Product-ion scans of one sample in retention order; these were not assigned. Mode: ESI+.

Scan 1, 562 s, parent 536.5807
536.5778 / 999, 534.5881 / 69, 299.3034 / 93, 298.3436 / 59, 284.2956 / 53, 283.2823 / 118, 282.2793 / 434, 281.2976 / 38, 270.3167 / 61, 267.2738 / 66, 256.2647 / 53, 239.2387 / 109, 119.0835 / 41

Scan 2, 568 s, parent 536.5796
536.5794 / 999, 534.5874 / 64, 533.4052 / 32, 300.3083 / 44, 299.3076 / 75, 283.2790 / 75, 282.2807 / 348, 281.2949 / 45, 267.2720 / 44, 256.2613 / 52, 239.2368 / 42

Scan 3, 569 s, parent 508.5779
508.5786 / 999, 309.2757 / 57

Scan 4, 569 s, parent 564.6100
564.6105 / 999, 562.5975 / 46, 327.3403 / 40, 311.3165 / 62, 310.3090 / 140, 309.3253 / 93, 299.3030 / 94, 298.3479 / 85, 283.2838 / 42, 282.2807 / 315, 267.2679 / 150, 215.1754 / 41, 184.8904 / 33

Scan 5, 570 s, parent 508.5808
508.5804 / 999, 505.3258 / 46, 285.3104 / 46, 239.2373 / 80, 184.8871 / 49

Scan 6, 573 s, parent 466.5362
466.5365 / 999, 270.3163 / 81

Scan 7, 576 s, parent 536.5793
536.5754 / 999, 534.5641 / 71, 395.2170 / 43, 300.3062 / 45, 299.3083 / 140, 298.3492 / 39, 285.0034 / 47, 283.2812 / 138, 282.2808 / 726, 281.2939 / 160, 270.3177 / 75, 256.2654 / 55, 239.2357 / 102, 225.0471 / 55

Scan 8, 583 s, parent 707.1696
707.1685 / 999, 373.0941 / 19, 361.0276 / 41, 357.0687 / 65, 356.0687 / 33, 355.0702 / 64, 302.0618 / 17, 301.0606 / 44, 300.0624 / 24, 299.0645 / 42, 285.0069 / 24, 225.0459 / 25, 223.0643 / 37, 167.0516 / 18

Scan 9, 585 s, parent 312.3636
312.3629 / 999, 310.3460 / 39, 225.0413 / 42

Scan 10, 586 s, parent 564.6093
564.6084 / 999, 562.5951 / 41, 562.3973 / 56, 561.4107 / 36, 327.3366 / 81, 311.3146 / 54, 310.3099 / 274, 309.3287 / 47, 283.2834 / 61, 282.2786 / 242, 281.2912 / 46, 267.2669 / 108, 109.1016 / 33, 80.9419 / 30

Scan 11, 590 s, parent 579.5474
576.6010 / 379, 561.5349 / 220, 341.3153 / 340, 324.2888 / 999, 323.3018 / 424, 310.3130 / 973, 299.3083 / 536, 296.2560 / 487, 295.2684 / 285, 284.8163 / 248, 283.2752 / 280, 282.2786 / 926, 281.2948 / 541, 280.2630 / 267

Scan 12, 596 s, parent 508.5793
508.5819 / 999, 506.5671 / 34, 505.3253 / 47, 309.2782 / 23, 256.2687 / 29, 254.2478 / 25, 239.2351 / 33, 123.1139 / 25

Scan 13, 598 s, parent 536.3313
499.2754 / 303, 421.2296 / 223, 383.1748 / 124, 366.1723 / 336, 365.1686 / 999, 327.1147 / 60, 310.1098 / 127, 309.1060 / 778, 299.3091 / 108, 283.2851 / 135, 282.2805 / 698, 281.2955 / 108, 253.0428 / 571, 147.1181 / 61

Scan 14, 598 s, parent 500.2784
500.2812 / 999, 498.3832 / 252, 497.5683 / 215, 171.0183 / 410

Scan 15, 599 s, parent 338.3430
338.3396 / 999, 149.1324 / 941, 135.1183 / 743, 125.0963 / 433, 123.1177 / 458, 121.1005 / 617, 114.0896 / 739, 111.1185 / 487, 102.0919 / 353, 97.0997 / 631, 88.0752 / 635, 83.0855 / 739, 81.0695 / 602, 69.0699 / 530

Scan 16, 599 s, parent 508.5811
508.5812 / 999, 506.5614 / 46, 505.3316 / 28, 284.2893 / 14, 282.2800 / 17, 256.2620 / 18, 254.2980 / 15

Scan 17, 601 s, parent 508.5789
508.5808 / 999, 506.5652 / 39, 506.3836 / 22, 284.3260 / 23, 282.2824 / 26, 270.3156 / 75, 239.2340 / 45, 171.0143 / 21

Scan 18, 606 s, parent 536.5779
536.5822 / 999, 499.2775 / 39, 366.1638 / 37, 365.1745 / 117, 318.7898 / 59, 309.1115 / 53, 300.3087 / 42, 299.3063 / 175, 298.3495 / 77, 283.2819 / 164, 282.2800 / 771, 281.2937 / 110, 253.0462 / 40, 239.2394 / 49

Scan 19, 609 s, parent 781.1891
781.1867 / 999, 430.0931 / 47, 373.0971 / 56, 372.1043 / 51, 361.0257 / 53, 359.0312 / 75, 358.0686 / 68, 357.0685 / 177, 356.0714 / 100, 355.0700 / 122, 301.0591 / 54, 299.0630 / 79, 224.0631 / 56, 223.0624 / 61

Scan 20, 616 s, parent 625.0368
623.0316 / 201, 622.0288 / 999, 558.0165 / 36, 541.0095 / 17, 540.0059 / 109, 477.9882 / 40, 475.9937 / 22, 455.9888 / 22, 415.9732 / 14, 413.9785 / 13, 393.9712 / 23, 331.9549 / 14

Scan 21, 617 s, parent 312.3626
312.3622 / 999, 310.3151 / 25, 270.2758 / 20, 257.2644 / 22, 256.2611 / 34, 209.1160 / 22, 109.1000 / 24

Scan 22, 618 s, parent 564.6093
564.6076 / 999, 562.5878 / 35, 327.3364 / 61, 312.3188 / 28, 311.3128 / 41, 310.3116 / 318, 309.3271 / 48, 300.3094 / 36, 299.3069 / 57, 298.3459 / 41, 283.2828 / 61, 282.2808 / 247, 281.2971 / 49, 267.2681 / 58

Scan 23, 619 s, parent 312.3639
312.3626 / 999, 310.3052 / 34, 256.2646 / 39

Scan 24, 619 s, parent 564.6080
564.6090 / 999, 562.5991 / 39, 562.5537 / 49, 561.4033 / 35, 327.3356 / 140, 311.3118 / 121, 310.3131 / 395, 309.3252 / 112, 299.3068 / 172, 283.2834 / 90, 282.2789 / 467, 281.2976 / 141, 267.2943 / 35, 267.2664 / 43

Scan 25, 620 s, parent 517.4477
515.4037 / 237, 515.3485 / 400, 476.3916 / 219, 347.1775 / 419, 299.0640 / 196, 270.3151 / 384, 239.1132 / 375, 223.1207 / 311, 171.0139 / 999, 167.0582 / 419, 153.0040 / 334, 149.0430 / 262, 139.0235 / 207, 137.0071 / 621

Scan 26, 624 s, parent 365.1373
365.1359 / 181, 363.1584 / 87, 294.8329 / 86, 284.2931 / 90, 243.0994 / 89, 150.0265 / 228, 149.0233 / 999

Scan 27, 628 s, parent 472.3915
469.3254 / 64, 432.3836 / 78, 431.3810 / 322, 430.3796 / 768, 363.1706 / 44, 307.1136 / 83, 207.1023 / 73, 205.1215 / 151, 172.1148 / 148, 166.0938 / 130, 165.0922 / 999, 164.0836 / 310, 137.0956 / 49, 116.0520 / 68

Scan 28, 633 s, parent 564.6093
564.6078 / 999, 561.4070 / 36, 328.3417 / 49, 327.3383 / 126, 311.3141 / 130, 310.3112 / 643, 309.3259 / 145, 300.3108 / 42, 299.3046 / 225, 283.2813 / 148, 282.2798 / 602, 281.2936 / 81, 267.2699 / 75, 123.1170 / 37

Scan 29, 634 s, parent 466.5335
466.5350 / 999, 270.3181 / 61, 212.2414 / 40, 162.9069 / 42

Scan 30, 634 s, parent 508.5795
508.5809 / 938, 506.5625 / 79, 310.3080 / 151, 309.3327 / 62, 299.3080 / 317, 283.2788 / 141, 282.2786 / 910, 281.2952 / 140, 271.2739 / 210, 255.2497 / 151, 254.2482 / 999, 253.2649 / 163, 243.2436 / 93, 226.2148 / 127

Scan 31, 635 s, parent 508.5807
508.5817 / 999, 506.5756 / 41, 310.3102 / 163, 299.3065 / 143, 284.2942 / 44, 283.2813 / 140, 282.2806 / 752, 281.2957 / 113, 271.2735 / 183, 270.3133 / 36, 255.2516 / 118, 254.2483 / 762, 253.2649 / 110, 226.2168 / 139

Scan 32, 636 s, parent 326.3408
326.3419 / 999, 284.2949 / 231, 263.8900 / 87, 256.2647 / 103, 245.8799 / 129, 240.8710 / 99, 238.9145 / 111, 238.8768 / 96, 233.9002 / 160, 220.9042 / 151, 217.8882 / 123, 215.8921 / 157, 202.8974 / 154, 184.8862 / 139

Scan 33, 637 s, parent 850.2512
430.0908 / 104, 429.0908 / 213, 372.1037 / 143, 371.1000 / 373, 359.0285 / 290, 357.0704 / 226, 356.0712 / 350, 355.0697 / 999, 341.0218 / 111, 299.0622 / 326, 285.0081 / 230, 281.0528 / 124, 225.0422 / 94, 223.0644 / 232

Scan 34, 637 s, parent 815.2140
415.0346 / 124, 359.0259 / 249, 357.0673 / 148, 356.0689 / 449, 355.0693 / 999, 300.0602 / 165, 299.0622 / 488, 285.0125 / 214, 281.0521 / 203, 239.0959 / 470, 225.0440 / 133, 221.0833 / 111, 167.0583 / 150, 149.0440 / 146

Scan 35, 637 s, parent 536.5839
536.5795 / 804, 534.5914 / 52, 381.7958 / 39, 365.1648 / 40, 363.1761 / 70, 318.7888 / 37, 309.1052 / 45, 307.1115 / 40, 299.3068 / 206, 284.2838 / 50, 283.2816 / 161, 282.2797 / 999, 281.2942 / 221, 239.2388 / 48

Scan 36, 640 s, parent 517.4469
517.4415 / 150, 515.3598 / 261, 477.3990 / 164, 475.4002 / 392, 392.3105 / 146, 347.1828 / 157, 298.3471 / 218, 270.3195 / 349, 223.1168 / 304, 205.1047 / 207, 171.0139 / 999, 153.0033 / 461, 137.0083 / 263, 121.0122 / 352

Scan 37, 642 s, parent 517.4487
515.3499 / 650, 476.4037 / 225, 475.4000 / 587, 391.3075 / 298, 299.0632 / 339, 239.1114 / 298, 223.1158 / 317, 221.1026 / 371, 171.0168 / 999, 155.0189 / 544, 153.0044 / 530, 138.0087 / 266, 137.0096 / 255, 121.0145 / 208

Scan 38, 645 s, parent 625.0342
623.0315 / 195, 622.0289 / 999, 558.0162 / 36, 541.0101 / 19, 540.0061 / 112, 477.9903 / 40, 475.9944 / 25, 455.9873 / 22, 415.9712 / 15, 413.9765 / 16, 393.9708 / 25, 351.9615 / 10, 331.9542 / 12

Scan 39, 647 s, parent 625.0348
623.0314 / 192, 622.0285 / 999, 558.0169 / 39, 541.0095 / 18, 540.0064 / 109, 477.9898 / 41, 475.9930 / 24, 455.9878 / 21, 415.9721 / 16, 413.9770 / 18, 393.9714 / 25, 331.9547 / 13

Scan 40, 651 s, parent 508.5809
508.5823 / 999, 311.3152 / 64, 310.3095 / 68, 300.3101 / 44, 299.3062 / 126, 283.2826 / 121, 282.2778 / 599, 281.2906 / 66, 272.2716 / 40, 271.2755 / 106, 255.2508 / 79, 254.2484 / 590, 253.2612 / 89, 226.2177 / 109

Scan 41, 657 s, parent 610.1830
418.9978 / 196, 357.0643 / 243, 356.0712 / 380, 355.0697 / 999, 310.3139 / 176, 299.0630 / 635, 286.0116 / 126, 285.0103 / 320, 266.9968 / 163, 239.0953 / 514, 221.0852 / 323, 167.0547 / 300, 149.0429 / 123, 73.0464 / 125

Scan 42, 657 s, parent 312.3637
312.3634 / 999, 256.2671 / 49

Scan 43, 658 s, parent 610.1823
418.9948 / 160, 415.0338 / 115, 357.0702 / 190, 356.0732 / 347, 355.0704 / 999, 299.0642 / 330, 286.0083 / 114, 285.0116 / 445, 266.9972 / 139, 240.0918 / 143, 239.0949 / 589, 221.0867 / 194, 167.0549 / 170, 149.0452 / 143

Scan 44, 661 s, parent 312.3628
312.3627 / 999, 157.0021 / 55, 107.0861 / 55

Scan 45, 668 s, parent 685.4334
685.4368 / 999

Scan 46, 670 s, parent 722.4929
686.4396 / 277, 685.4354 / 778, 665.4551 / 76, 664.4572 / 239, 663.4529 / 681, 609.4026 / 149, 608.3959 / 395, 607.3883 / 767, 553.3312 / 100, 552.3287 / 313, 551.3280 / 999, 496.2733 / 278, 495.2678 / 962, 439.2026 / 96

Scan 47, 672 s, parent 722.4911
686.4445 / 200, 685.4363 / 524, 664.4597 / 348, 663.4562 / 560, 608.3953 / 315, 607.3911 / 899, 553.3357 / 75, 552.3334 / 345, 551.3283 / 999, 497.2726 / 60, 496.2706 / 299, 495.2665 / 938, 440.2067 / 72, 439.2113 / 89

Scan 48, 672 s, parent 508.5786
508.5794 / 999, 453.7792 / 38, 318.7884 / 86, 316.8041 / 39, 310.3074 / 59, 282.2825 / 80, 281.3024 / 58, 271.2739 / 40, 270.3195 / 52, 254.2479 / 108

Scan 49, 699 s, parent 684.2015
681.5590 / 184, 430.0851 / 297, 429.0881 / 429, 361.0274 / 284, 360.0313 / 280, 359.0269 / 999, 355.0717 / 778, 341.0185 / 388, 299.0611 / 337, 285.0089 / 199, 239.0979 / 385, 223.0690 / 177, 221.0840 / 225, 149.0461 / 270

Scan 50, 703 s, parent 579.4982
579.4959 / 999, 577.4738 / 57, 577.2478 / 51, 282.2809 / 48, 281.2958 / 44, 117.9593 / 58, 115.9644 / 85, 97.1007 / 44

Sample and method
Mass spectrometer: maXis
Method: C18 positive ESI maXis
Run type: blank
Title: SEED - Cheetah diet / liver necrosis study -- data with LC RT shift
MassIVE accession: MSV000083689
